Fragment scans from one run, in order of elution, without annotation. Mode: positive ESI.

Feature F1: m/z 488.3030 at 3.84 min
87.9251   50.98
139.1077   45.00
143.1218   52.00
185.1673   42.99
223.9268   42.99
263.1469   47.00
299.1048   42.99
341.2299   72.02
342.9111   54.98
344.3674   49.00
348.8591   49.00
362.8458   45.00
368.8872   52.98
389.7726   52.00
394.1948   49.00
410.8491   97.02
412.8521   42.99
413.2563   47.00
428.3478   42.99
446.9082   60.99
484.8025   42.99
488.3026   100.00

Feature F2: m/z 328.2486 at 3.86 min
100.0750   31.98
107.9418   25.17
109.0975   34.01
116.1062   36.06
131.0321   26.54
168.9223   23.80
169.0904   36.74
176.0849   31.98
195.9149   23.80
197.9748   25.85
199.0425   23.80
201.9065   39.45
209.0424   24.49
230.1725   25.85
237.8886   34.01
250.9095   28.56
251.9250   42.85
267.9080   28.56
308.9364   31.98
321.9317   33.33
326.0164   25.17
328.2458   100.00

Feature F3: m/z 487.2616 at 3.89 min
192.1030   29.00
231.1180   25.44
232.1079   24.26
243.1540   24.26
267.1273   34.91
278.8885   23.67
306.8564   26.03
308.9050   27.81
322.8818   32.54
332.8690   30.18
334.8631   23.67
342.8745   29.59
348.0759   26.64
368.2307   33.72
368.8954   35.50
370.8727   24.26
376.8374   26.64
377.8922   33.13
413.2526   24.85
413.2833   26.03
422.3224   35.50
428.8616   100.00

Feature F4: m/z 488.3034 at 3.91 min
117.1091   29.17
120.0786   28.47
122.0680   31.93
134.1075   29.17
187.0666   36.82
233.1633   33.33
288.8777   36.82
305.1478   33.33
318.9195   34.72
346.1339   36.11
347.3895   38.18
360.8821   34.03
370.8839   31.93
400.2518   29.17
412.8409   31.93
413.2684   47.92
428.8471   53.47
430.8542   49.32
448.8781   32.64
449.2110   38.18
464.8810   45.14
488.2967   100.00

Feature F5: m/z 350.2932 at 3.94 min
112.0909   17.86
114.0684   14.28
132.0997   25.32
133.1028   14.61
140.1441   16.24
154.1604   19.80
156.1769   14.61
212.9801   17.86
242.9181   15.91
244.2280   100.00
245.2284   22.73
251.0890   15.91
254.8788   16.88
261.9157   13.96
286.9269   16.24
288.2522   39.60
289.2563   35.06
293.1425   17.53
305.8569   20.13
308.9076   16.24
329.8882   17.53
332.1716   18.18

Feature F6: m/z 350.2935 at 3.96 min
132.0973   27.27
147.0795   16.83
156.1722   33.01
169.1316   15.49
170.9601   15.82
190.1422   17.85
191.0483   20.87
200.2019   30.30
238.1798   20.87
239.9296   15.49
242.9087   21.89
244.2247   100.00
245.1302   17.18
245.2276   21.22
256.8608   16.50
263.0789   21.22
276.3462   17.85
280.9179   18.52
287.0448   21.55
288.2491   52.20
289.2494   19.19
306.3823   16.50

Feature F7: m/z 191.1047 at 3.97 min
98.0203   36.11
116.9326   47.22
119.0868   48.14
122.0261   5.55
128.9841   25.93
130.0933   4.63
133.9601   44.43
134.9527   19.45
136.9368   100.00
148.0145   32.40
150.0224   46.29
152.9509   51.86
155.9758   34.25
159.0110   25.93
159.0787   33.33
165.0183   24.07
174.9688   41.67
181.0360   40.75

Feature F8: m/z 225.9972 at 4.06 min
98.9777   55.81
117.0704   51.56
119.9000   56.84
120.9579   47.36
134.9380   51.56
136.1096   31.57
138.9131   46.31
138.9621   46.31
139.9676   33.69
146.0972   34.74
149.0084   38.94
153.9531   50.54
156.0728   45.26
156.0927   44.21
156.9732   100.00
170.9628   58.94
174.9823   46.31
182.0008   54.74
184.9671   35.79
190.8808   35.79
192.0422   51.56
194.9055   43.16

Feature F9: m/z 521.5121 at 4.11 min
112.1142   53.76
240.9354   53.76
296.2533   47.31
321.3860   43.02
327.8758   47.31
333.8452   55.91
358.8525   43.02
395.4677   44.09
422.2283   44.09
423.1320   45.17
424.4709   58.06
434.3958   55.91
442.9941   49.46
452.4971   51.61
464.9657   49.46
479.2308   49.46
492.2056   48.39
498.4917   100.00
500.3050   51.61
508.0047   45.17
518.8020   52.69
519.2890   40.87

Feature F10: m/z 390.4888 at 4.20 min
149.0217   7.46
194.9851   10.01
195.9870   5.00
207.1027   5.00
230.0174   48.22
231.0160   100.00
232.0143   54.79
264.9761   6.92
276.8846   13.10
278.8842   28.12
280.8798   7.28
311.8831   5.28
321.9442   12.65
323.9392   20.75
324.9422   4.91
325.9370   14.47
330.8782   5.37
345.8859   5.55
354.8785   5.46
372.9973   5.73
374.9265   9.10
387.9524   10.10

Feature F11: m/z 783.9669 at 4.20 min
86.0976   33.84
129.0429   18.97
188.1590   25.12
267.1270   16.92
357.1660   21.53
379.2539   24.10
395.0158   23.58
439.2089   22.56
458.8523   18.46
489.2970   18.46
592.7715   16.41
603.7563   27.69
604.4993   16.41
623.6866   16.92
639.6829   20.00
664.3235   17.43
707.3322   20.00
730.7073   21.02
732.8971   17.43
742.0631   23.07
781.9573   43.58
783.9611   100.00

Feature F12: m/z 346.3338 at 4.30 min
102.0904   28.05
164.0614   21.94
178.0164   22.45
187.1126   21.94
213.0466   25.51
215.8953   26.03
223.1473   22.96
224.9037   22.45
230.9235   22.45
232.0952   31.13
249.9396   19.38
256.2712   23.47
258.2235   32.15
260.9152   20.41
264.1831   23.47
280.9009   26.03
284.2925   100.00
285.2949   34.18
286.9131   24.49
303.0074   24.49
336.1597   19.38
346.3361   47.95

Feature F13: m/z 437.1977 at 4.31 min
95.0887   29.37
163.0668   22.68
166.0955   22.17
230.0900   21.13
291.0414   26.81
296.8691   21.13
302.6717   31.45
303.1182   30.42
314.2194   23.71
317.1986   20.10
319.8716   25.27
330.8349   23.19
333.1470   21.66
339.1859   27.83
339.8603   21.66
342.8405   20.10
343.8835   21.13
360.8513   21.66
370.8756   24.23
390.8486   24.74
402.2672   21.66
437.1930   100.00

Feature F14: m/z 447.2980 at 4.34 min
111.0278   43.70
130.0682   31.86
133.0636   25.20
146.9973   26.66
152.0339   40.75
201.0844   26.66
209.1339   29.64
212.1214   26.66
224.1258   31.86
225.1364   31.10
262.9205   35.55
271.9462   26.66
300.2887   35.55
307.1657   31.10
311.8756   25.20
345.1164   25.93
383.9429   37.04
400.4779   26.66
415.2269   36.30
443.4702   26.66
445.2647   29.64
447.2935   100.00

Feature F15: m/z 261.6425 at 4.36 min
55.9310   62.35
112.9684   56.98
119.0887   67.72
122.0765   46.24
133.9759   49.46
141.0588   70.95
149.8249   67.72
156.0749   44.09
169.0563   44.09
181.1213   50.54
196.1259   48.39
197.0071   47.31
200.9236   53.76
207.0136   46.24
214.2142   100.00
226.9250   90.33
228.9333   45.17
229.0146   51.61
231.1445   64.50
236.9433   83.89
238.9490   60.21
244.9349   74.17

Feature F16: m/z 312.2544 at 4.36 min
130.9361   44.24
133.0635   48.07
136.0072   39.43
138.1285   40.38
146.0151   37.50
159.8419   41.36
163.0997   42.31
177.9128   52.88
182.9245   49.05
195.0744   39.43
196.9170   46.14
224.9304   53.86
242.0442   41.36
244.0877   38.45
258.9430   43.26
261.1207   37.50
277.9318   35.57
278.9174   100.00
282.0453   38.45
290.9020   43.26
294.9171   94.24
295.9170   38.45

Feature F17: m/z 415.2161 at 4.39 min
112.0865   34.67
119.0839   100.00
121.0940   30.66
135.0791   30.00
212.1475   33.33
238.9475   26.66
243.1533   28.00
252.1107   30.00
269.0055   34.67
301.8865   28.66
305.9990   35.33
307.8353   32.01
309.8766   28.00
317.1276   34.67
320.9003   26.66
323.8966   30.66
324.2224   29.32
371.8835   36.01
373.0735   29.32
378.2043   29.32
390.0623   34.67
412.3017   37.99

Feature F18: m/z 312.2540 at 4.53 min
107.0878   43.85
109.0645   57.03
123.0543   45.63
124.0049   44.75
128.0641   33.34
129.8326   41.22
140.9150   37.73
155.0655   37.73
160.8269   31.57
180.9556   36.85
226.1225   40.35
230.9272   42.10
235.9351   39.48
239.0677   35.98
251.9057   46.50
260.9411   32.46
272.8887   43.85
276.9067   100.00
278.9490   36.85
290.8991   51.75
292.0770   38.60
294.9223   60.52

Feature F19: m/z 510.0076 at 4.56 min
174.0924   78.30
204.0968   76.84
217.1570   69.59
342.8777   71.05
353.0768   58.00
377.9690   58.00
393.6971   76.84
404.9288   72.50
405.4413   72.50
407.2214   62.34
412.2741   62.34
423.3197   63.79
426.8135   55.08
432.8835   60.88
440.8444   71.05
451.0338   58.00
451.4817   60.88
452.8900   97.18
458.5328   75.38
459.2785   60.88
475.2545   100.00
508.2699   69.59

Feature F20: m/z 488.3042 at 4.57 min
175.1435   21.20
262.1149   21.20
293.0603   19.81
344.8393   38.70
351.7695   22.13
357.9290   20.28
364.0736   28.10
368.6802   20.28
375.4207   20.74
388.2693   21.20
390.3453   20.28
410.8536   20.28
413.2700   100.00
414.2662   27.65
419.1268   23.50
429.0347   19.81
435.3320   22.13
444.7990   28.10
446.8600   36.41
454.2576   19.81
470.2834   39.16
472.2883   21.20

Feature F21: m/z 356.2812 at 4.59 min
109.0892   7.50
113.0931   7.84
144.0819   7.50
179.0899   7.50
181.1399   7.84
211.2242   10.57
215.0512   8.52
222.9272   8.52
224.8976   8.69
230.9297   13.46
231.1168   7.67
238.2499   7.67
247.9215   8.18
256.9399   8.52
272.2511   8.69
276.9080   7.84
292.8966   11.07
304.1228   8.35
319.3911   8.35
320.9072   8.86
330.3896   8.86
356.2773   100.00

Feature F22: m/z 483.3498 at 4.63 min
144.0701   21.62
145.0889   25.42
149.1320   34.06
158.0923   27.56
175.1488   23.24
188.0851   22.71
188.1151   24.33
209.1346   30.27
213.1685   23.78
227.1404   23.78
237.1432   23.24
245.1331   23.78
296.2629   23.24
319.2361   32.98
321.2533   22.17
331.8957   29.20
337.2526   35.67
358.2829   22.71
371.0672   23.24
407.8593   26.49
412.2847   100.00
436.2123   25.95

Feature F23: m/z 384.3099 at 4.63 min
121.9689   22.11
136.0374   23.68
181.0626   20.53
186.9222   24.21
199.1515   21.58
226.1852   18.95
228.0466   17.37
235.1169   27.37
236.9625   14.73
282.8912   18.95
282.9213   21.06
300.8370   19.47
300.8715   26.32
300.9164   22.63
304.2273   15.78
310.9246   21.58
313.2005   22.11
331.2086   24.21
348.2532   15.78
358.8365   25.78
382.1563   20.00
384.3053   100.00

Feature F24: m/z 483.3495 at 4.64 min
116.0696   26.42
117.0940   34.84
159.1238   25.29
160.1189   28.66
179.0531   28.66
183.8487   27.54
209.1329   51.12
211.0975   29.22
211.1495   25.29
213.1619   25.85
214.0117   26.98
227.1467   29.79
316.1945   30.91
318.2068   28.66
368.8868   30.91
386.7780   26.98
389.0658   33.15
412.2811   93.26
413.2899   100.00
430.2893   56.74
430.3339   25.29
439.5256   25.85

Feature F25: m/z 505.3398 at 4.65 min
162.9298   8.92
205.0298   7.55
236.1307   6.86
245.1364   6.69
311.9076   8.58
352.3297   8.06
353.2076   6.35
362.8568   6.17
388.8971   6.86
396.8011   8.58
431.1966   6.69
443.2656   7.55
461.2113   8.75
464.8706   6.86
471.7573   7.03
476.2044   8.58
486.2386   7.89
499.9617   6.69
502.4146   6.52
503.3251   7.37
503.4232   7.03
505.3351   100.00

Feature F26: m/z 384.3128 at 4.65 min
93.0748   100.00
105.0681   59.99
110.0701   93.34
154.0739   64.97
181.0975   64.97
183.0163   68.30
201.1326   63.32
210.2199   76.65
212.9133   64.97
220.8774   73.32
237.0607   69.99
241.9270   84.96
260.1193   69.99
265.0958   66.65
274.8900   71.63
290.8991   64.97
292.9313   71.63
296.8797   64.97
305.0677   73.32
317.1174   81.66
336.8860   74.96
341.1782   78.29

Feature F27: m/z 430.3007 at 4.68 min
107.0899   51.03
119.0874   44.90
145.1017   51.03
149.0985   55.08
185.1346   55.08
195.1192   48.97
211.1508   45.92
244.2031   63.28
253.1384   56.10
263.1370   54.10
263.1789   44.90
280.0884   65.28
290.1126   45.92
300.2993   48.97
319.2426   85.69
331.8380   43.87
337.2531   100.00
350.3575   48.97
385.0393   53.08
388.8971   65.28
412.2832   57.13
428.3321   98.97

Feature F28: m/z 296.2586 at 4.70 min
96.0434   77.78
97.1165   79.35
97.9887   82.52
107.0829   93.65
113.9855   96.83
115.0498   79.35
160.1207   82.52
165.0770   90.48
167.0802   95.21
170.0926   93.65
181.0038   84.13
183.1213   100.00
190.0845   95.21
206.1391   80.96
229.1624   76.17
230.9272   85.69
231.1600   100.00
235.1262   80.96
243.0978   84.13
249.1323   77.78
258.1278   79.35
287.1290   93.65

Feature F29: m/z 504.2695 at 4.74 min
169.0926   89.31
175.1146   85.71
198.9579   78.57
226.0596   80.34
247.2083   76.80
250.1692   73.20
252.1045   69.66
265.0470   92.86
281.0410   69.66
320.8751   76.80
349.8511   87.49
353.1961   96.46
363.8840   82.17
406.8598   78.57
423.1801   78.57
428.8989   80.34
449.0586   73.20
460.6814   75.03
484.8848   69.66
500.2860   85.71
501.3988   76.80
502.2409   100.00

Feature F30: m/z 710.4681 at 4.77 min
296.8998   7.34
355.1797   7.34
375.9390   6.71
384.9997   11.11
390.8562   6.50
411.7163   7.97
416.2122   7.13
437.1926   100.00
438.1334   7.13
438.1987   36.47
439.2012   7.76
535.2883   10.27
545.7479   10.48
555.9899   6.71
577.8968   6.29
578.1789   9.85
591.3089   14.26
596.1262   6.29
596.4079   9.01
616.7015   8.81
702.4411   6.71
707.4103   7.97

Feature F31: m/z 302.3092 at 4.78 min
87.9677   14.28
99.0428   12.96
102.0883   10.85
106.0875   24.34
142.9502   12.43
143.0834   15.61
153.0902   11.11
182.9245   11.11
209.0820   12.70
219.0977   13.49
224.9035   12.17
233.8710   15.08
237.0971   12.17
240.2713   13.23
241.2711   11.90
259.2823   11.90
260.9214   13.23
263.9243   14.55
279.1533   11.64
284.1905   14.28
284.2955   53.71
302.3053   100.00

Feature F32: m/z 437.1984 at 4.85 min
95.0887   15.70
104.1079   17.41
109.0313   19.46
109.0770   16.38
121.1028   18.09
123.0785   16.72
132.0972   15.70
137.1020   18.43
159.0786   17.75
251.0666   19.12
256.1375   18.77
303.1169   24.57
332.8604   16.38
341.1780   16.72
344.8617   18.77
357.1357   16.72
361.3692   21.50
363.8158   18.43
367.2005   16.38
423.2252   15.70
434.3716   16.04
437.1936   100.00

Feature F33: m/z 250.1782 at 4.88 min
107.0857   50.98
124.9878   48.05
131.0045   51.95
131.0227   62.74
136.0536   54.88
140.9219   45.09
151.0007   53.91
161.9157   48.05
165.9212   43.14
174.9830   48.05
178.9437   47.07
192.0611   39.21
193.0629   40.19
194.0508   42.16
196.9821   41.19
198.9283   97.07
201.9992   49.02
212.9188   56.88
216.9398   100.00
234.9505   94.14
237.0757   46.07
248.2322   49.02

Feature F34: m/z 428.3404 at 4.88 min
63.0804   11.66
97.1007   11.37
107.0877   14.87
119.0844   15.16
125.0012   16.61
125.0991   16.04
135.0818   24.49
157.0655   11.95
163.0540   13.42
166.0673   13.99
167.0658   13.12
210.2225   12.54
227.0834   11.95
258.8823   13.99
280.0981   12.54
301.9004   17.20
313.8034   13.99
322.9023   14.58
339.0393   28.56
340.3810   16.91
399.0701   11.95
428.3345   100.00

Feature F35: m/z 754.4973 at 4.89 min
121.0918   13.82
217.0892   14.18
243.2185   15.64
267.2371   20.36
288.9177   17.82
296.2552   19.27
303.1977   13.09
318.1486   17.09
340.2810   100.00
341.3034   25.83
417.1096   12.37
437.1900   26.54
437.2472   14.18
442.2355   14.90
549.3037   13.09
556.7407   14.18
583.7449   14.18
625.6543   16.00
626.2664   16.37
629.9052   12.73
636.2407   16.37
695.4529   13.09

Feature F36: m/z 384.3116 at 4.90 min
89.0681   6.91
142.1619   9.21
151.9947   8.45
154.9985   9.98
184.2236   6.91
185.1318   7.48
195.0802   8.64
211.2187   11.52
228.1818   6.72
231.2142   7.48
235.0315   6.72
236.2314   8.45
238.2502   8.06
254.8626   8.64
297.1640   8.83
317.2872   7.48
330.9977   10.17
340.2779   10.56
344.0642   8.64
352.8560   8.25
353.0727   7.68
384.3087   100.00

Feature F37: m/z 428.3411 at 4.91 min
95.0887   24.35
133.1027   20.51
154.9292   16.24
156.0328   23.07
162.9449   17.09
204.1165   21.36
262.1569   19.23
290.1497   17.94
297.1160   18.80
299.9029   21.79
303.0732   17.94
316.1545   23.07
319.8712   17.09
325.3876   25.22
330.8928   23.93
331.0846   17.52
336.8347   17.52
340.2527   27.34
390.1883   20.94
390.8014   21.79
412.2777   17.09
428.3352   100.00

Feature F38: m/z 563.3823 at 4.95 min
104.1139   9.47
107.9931   7.62
142.1072   7.28
184.0727   15.91
185.1289   6.77
200.0562   7.28
224.7604   6.09
258.8918   8.12
275.1205   7.10
389.8580   8.46
431.1588   6.26
432.8289   6.43
434.0380   6.43
450.8175   7.45
464.7412   6.77
468.1993   6.43
486.2562   10.49
497.3538   6.60
513.8425   6.43
514.3476   6.26
560.2798   6.60
563.3739   100.00

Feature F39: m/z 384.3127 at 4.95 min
92.0585   14.36
109.0768   7.87
127.0733   7.87
129.1014   8.80
187.1070   10.42
191.2294   7.18
238.1733   10.19
253.0842   12.73
259.1126   10.19
283.9189   7.41
286.8825   7.18
295.0212   10.88
296.8758   7.64
297.8842   8.56
318.9578   12.50
323.1488   8.33
341.1886   8.80
359.2448   9.95
366.3198   8.10
368.3363   7.64
382.3349   10.65
384.3072   100.00

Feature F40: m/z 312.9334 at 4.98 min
98.0931   38.40
102.9645   34.81
106.0837   49.10
158.9257   37.50
163.0796   43.75
175.1463   48.22
192.9084   40.19
196.9181   36.60
242.2024   36.60
251.1392   43.75
256.2618   50.00
258.9081   54.44
269.9135   47.31
271.9071   33.94
275.9297   40.19
276.9104   56.25
294.3102   41.97
294.9171   100.00
295.2233   41.97
295.3156   44.65
299.9030   46.44
312.9298   58.06

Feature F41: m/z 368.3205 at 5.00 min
95.0849   37.00
107.0858   38.00
118.0623   34.99
119.0889   54.99
162.0653   39.98
175.1200   42.99
210.0930   41.00
221.8747   54.00
222.1385   39.98
228.1369   38.00
234.9250   41.00
242.0724   38.99
284.8854   42.00
288.2828   36.01
305.2241   38.00
309.1807   49.01
313.9483   50.00
317.2166   36.01
337.8944   36.01
342.9181   39.98
350.9832   46.00
352.3159   100.00

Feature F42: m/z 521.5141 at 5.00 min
109.1123   57.76
120.0807   47.78
129.0542   51.12
161.0969   61.13
184.0652   58.89
240.9257   56.69
296.2563   100.00
297.3528   52.25
359.8813   78.91
374.9049   52.25
378.1778   50.00
387.8466   51.12
423.3237   48.88
423.9255   48.88
453.4955   55.57
453.8132   50.00
480.4718   62.21
483.3186   48.88
498.4908   54.44
507.4974   72.22
507.9837   57.76
513.2935   57.76

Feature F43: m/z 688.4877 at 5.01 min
165.0489   19.12
173.0181   19.12
184.0672   20.09
203.0213   21.57
238.0816   19.12
271.3139   22.55
272.1139   22.55
274.2744   100.00
274.3396   33.33
296.2615   19.60
297.2431   27.44
301.1375   18.63
302.3087   25.00
311.2757   26.46
403.0897   21.57
415.8072   19.12
437.1837   18.63
505.2591   31.37
506.8027   22.06
524.7665   22.06
535.1050   29.91
607.6085   25.00

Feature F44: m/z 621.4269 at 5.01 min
123.0521   40.92
242.1282   32.74
292.2271   27.27
296.2495   32.74
320.2064   35.45
332.8860   36.35
340.2860   63.62
344.9727   37.28
368.3141   38.18
446.3193   37.28
450.8394   29.10
455.8110   29.10
464.7592   32.74
502.8210   38.18
508.3486   41.82
509.8386   30.91
512.8159   39.99
519.3268   49.10
549.1506   38.18
600.4374   30.91
601.4272   34.55
621.4197   100.00

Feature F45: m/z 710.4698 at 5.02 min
99.0092   5.08
231.1357   5.31
239.8185   4.52
259.2510   4.07
300.7408   5.99
339.2885   5.76
370.3090   4.18
374.2964   4.18
433.4295   5.20
435.7597   4.97
436.9896   4.97
437.1927   100.00
437.7341   4.86
438.0730   4.86
438.1960   40.80
439.1960   12.54
506.7172   5.76
515.3229   5.20
572.7354   5.87
618.7436   5.31
651.1169   4.63
672.7465   5.76

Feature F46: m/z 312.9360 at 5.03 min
92.0567   51.16
106.0898   47.68
130.0864   46.52
174.9462   51.16
184.0698   47.68
192.9553   52.32
196.0398   61.65
197.0659   55.83
203.9205   55.83
222.9335   60.46
233.9412   65.10
255.9434   55.83
258.8952   52.32
263.1552   52.32
265.0891   50.00
269.9297   59.28
276.9053   100.00
278.9343   55.83
292.9073   58.14
294.8371   52.32
294.9144   89.54
296.2492   54.64

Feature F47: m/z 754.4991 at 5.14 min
177.0336   8.66
179.0423   8.01
184.0752   9.64
186.0829   7.03
197.1274   8.01
267.1722   7.51
282.1859   7.35
285.1815   7.51
298.7295   7.84
301.1339   7.68
307.0683   6.70
308.0869   11.44
316.2854   7.35
340.2825   100.00
340.3298   15.03
341.2841   34.96
355.1330   7.68
427.3145   9.97
437.1876   30.40
438.2017   8.66
510.8177   6.70
549.7516   6.86

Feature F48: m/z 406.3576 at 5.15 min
119.0086   11.79
146.1199   9.61
176.1268   17.91
177.1339   10.70
189.1642   10.26
190.1485   10.70
219.0896   10.48
239.9387   12.23
300.2883   100.00
301.2933   19.21
313.6838   10.26
316.8339   9.83
321.1607   9.39
326.1918   10.26
332.9329   12.23
336.8785   13.98
344.3167   56.79
344.7619   17.03
349.0109   10.48
361.7095   9.83
387.7406   9.39
406.3542   39.09

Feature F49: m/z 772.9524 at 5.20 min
103.0554   56.91
176.0661   53.46
191.0977   70.69
209.1283   56.91
292.1895   48.30
361.3748   67.23
362.3303   55.16
437.1887   58.62
451.2912   98.30
455.1571   68.99
560.8268   77.61
562.7974   74.15
568.5023   56.91
591.5811   100.00
595.7432   56.91
598.7569   89.68
679.7240   65.53
681.6440   74.15
714.8311   58.62
750.1194   51.75
769.5989   53.46
770.4599   51.75

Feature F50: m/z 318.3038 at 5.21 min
102.0920   68.12
106.0859   19.29
133.1027   18.51
154.9391   17.32
161.0766   23.23
174.0844   18.12
212.2359   30.71
212.9218   21.26
223.9324   22.44
247.9344   24.80
249.9459   20.47
252.0887   22.05
256.2628   100.00
257.2690   21.66
269.9231   26.78
271.2805   23.23
282.2794   24.01
287.1321   18.90
288.8874   18.51
298.3206   17.32
300.2829   17.71
316.3193   54.74

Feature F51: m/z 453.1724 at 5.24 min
104.1099   18.37
132.0994   21.23
146.1185   28.98
156.9982   21.23
220.1594   17.96
237.0971   19.19
256.2615   19.59
257.2706   20.00
270.9959   21.63
300.2896   100.00
300.3506   18.37
301.2924   49.80
302.2957   20.81
329.8803   24.90
366.3542   20.00
388.3382   66.11
389.3339   18.77
390.3521   24.49
419.3385   22.85
430.7996   18.37
450.3764   94.29
451.3961   28.17

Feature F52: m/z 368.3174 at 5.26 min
107.0857   22.16
110.9733   25.56
134.0612   23.29
136.9320   22.73
156.8885   28.98
215.1331   30.10
231.0902   22.16
237.1462   23.86
274.9227   23.29
277.1731   19.89
284.8750   23.29
288.7419   21.59
290.8886   21.02
294.8574   31.81
309.9992   31.25
323.2347   20.46
332.2943   26.15
351.1021   23.86
352.3218   19.89
353.3156   34.08
358.9193   26.71
368.3118   100.00

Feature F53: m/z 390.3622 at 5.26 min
105.0741   12.08
132.0996   21.09
133.1187   11.85
145.0553   10.19
147.0432   10.90
149.0469   10.90
156.0809   13.98
194.1372   11.14
208.1284   11.61
223.7538   13.04
230.9753   11.14
240.2706   10.42
284.2935   42.90
285.2972   19.43
286.8995   11.85
298.0353   10.66
307.8318   11.14
315.9174   12.32
320.3804   13.27
328.3220   100.00
329.3256   32.69
330.3220   10.42

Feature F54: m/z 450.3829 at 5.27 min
89.9412   32.28
111.9918   34.64
133.0613   32.28
137.0973   32.28
175.1093   34.64
184.0670   33.86
189.0875   33.08
193.0491   32.28
213.0001   47.24
227.0863   32.28
248.9312   40.16
252.9135   36.23
300.2889   56.69
308.9076   40.16
332.8892   35.42
337.1960   36.23
354.8238   37.79
372.8969   44.09
387.3058   40.94
388.3303   55.13
433.2760   37.79
450.3793   100.00

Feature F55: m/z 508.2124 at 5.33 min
148.9984   67.76
190.1283   100.00
221.0458   72.57
224.0753   83.88
226.2181   75.82
246.1836   70.97
260.0215   74.18
268.1125   83.88
287.1456   80.67
291.1941   74.18
294.1510   79.07
306.2532   77.43
314.8614   79.07
342.8699   72.57
365.2397   82.28
368.2488   91.90
371.4159   87.09
415.9893   69.37
435.2201   70.97
437.1974   70.97
502.7715   82.28
506.4530   91.90

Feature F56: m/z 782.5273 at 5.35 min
150.8662   11.82
173.0989   10.54
184.0761   24.68
284.9890   9.25
323.6852   9.25
368.3123   100.00
369.3076   20.57
370.8906   13.11
371.2315   9.51
397.2997   13.37
437.1930   40.11
470.3448   10.03
494.4039   11.31
545.2692   13.88
606.8035   12.08
607.7495   10.03
640.2651   12.34
650.1724   13.11
686.7258   10.28
687.0229   9.77
731.7114   9.51
761.4752   9.77

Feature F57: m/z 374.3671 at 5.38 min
133.1048   23.67
134.9515   16.03
176.0976   14.88
179.1432   15.27
206.1131   19.47
242.9920   17.94
259.9200   18.70
265.7272   17.94
269.2697   16.41
278.8510   16.80
290.9020   18.32
312.3264   100.00
313.3239   42.75
314.3320   18.32
317.2267   20.61
337.6891   16.80
340.3185   18.70
341.3613   17.94
354.3368   17.55
354.8946   16.80
356.3467   30.15
356.3878   19.47

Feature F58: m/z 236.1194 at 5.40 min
127.0052   100.00
136.9902   48.00
137.9627   75.98
142.0434   54.00
145.0219   50.98
150.9641   49.00
151.0570   48.00
154.0565   49.00
155.0604   68.99
159.0008   45.00
173.0075   43.99
175.0199   56.98
180.9234   52.00
197.9996   45.00
198.9387   77.00
200.9209   46.00
201.9428   45.00
205.1208   62.01
211.0742   49.00
216.9194   49.00
228.1097   45.00
233.0446   45.00

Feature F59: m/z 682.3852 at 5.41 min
100.0828   26.86
107.0878   33.72
151.0374   26.86
184.0752   22.85
221.0514   28.00
240.1420   24.57
288.2826   30.30
323.1813   24.57
338.1062   29.71
394.1389   26.29
411.2786   25.15
420.3372   22.29
437.1922   82.28
499.2101   22.85
522.1813   24.00
557.7833   23.43
585.2647   29.15
593.1777   24.57
603.0569   24.57
619.7582   24.00
679.4592   100.00
680.4663   39.43

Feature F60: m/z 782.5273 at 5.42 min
104.1059   17.82
120.0022   10.48
184.0708   26.42
235.2815   8.18
324.2906   8.81
331.0049   9.44
339.2555   8.81
368.3123   100.00
369.3147   35.42
370.3083   17.19
374.3732   9.01
399.1973   9.44
437.1922   32.91
438.1929   18.03
439.1916   12.57
460.8393   8.39
553.2078   11.11
599.5323   7.76
652.3505   7.97
655.7025   9.64
691.0802   9.22
706.6648   8.39

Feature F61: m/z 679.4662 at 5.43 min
145.0674   19.15
233.1538   11.35
269.1491   12.05
271.0254   17.02
375.2165   14.54
384.2743   12.41
428.8411   12.41
435.7144   14.54
437.1958   13.48
438.2092   18.09
439.1918   14.54
448.2749   13.12
461.1638   13.48
467.3005   13.83
488.8828   13.48
533.3253   15.25
563.7930   15.95
569.7403   14.54
599.2384   18.80
605.2763   19.15
632.4736   12.05
679.4618   100.00

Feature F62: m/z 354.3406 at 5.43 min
100.1126   67.47
106.0826   69.77
113.0150   54.65
135.0880   63.96
141.1274   50.00
145.1033   54.65
156.1172   61.66
191.0976   51.15
197.1077   62.81
204.8701   59.31
212.9208   72.12
217.1479   60.46
222.9037   93.04
227.1404   62.81
248.9343   51.15
249.9050   63.96
257.9423   65.12
264.2704   51.15
276.8917   60.46
293.1454   66.27
336.3221   100.00
336.3493   60.46

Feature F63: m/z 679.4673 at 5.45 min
107.9705   10.32
226.2505   8.39
226.9485   8.82
368.3060   18.92
385.2340   6.67
389.9368   10.11
402.1992   7.31
415.2512   8.17
437.1916   20.86
438.2079   28.81
492.2793   6.67
502.8784   11.83
542.3615   6.67
559.2590   7.31
566.9332   9.68
583.3654   8.60
586.7523   7.96
589.8832   7.10
625.5151   10.75
670.0097   11.83
677.4387   6.88
679.4586   100.00

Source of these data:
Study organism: Bryozoan and Tunicates
Acquired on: maXis
Study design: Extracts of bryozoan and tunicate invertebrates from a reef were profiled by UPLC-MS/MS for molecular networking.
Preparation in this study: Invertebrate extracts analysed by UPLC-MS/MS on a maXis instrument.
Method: UPLC-MS/MS, maXis
Material: invertebrate extract (bryozoan or tunicate)
Title: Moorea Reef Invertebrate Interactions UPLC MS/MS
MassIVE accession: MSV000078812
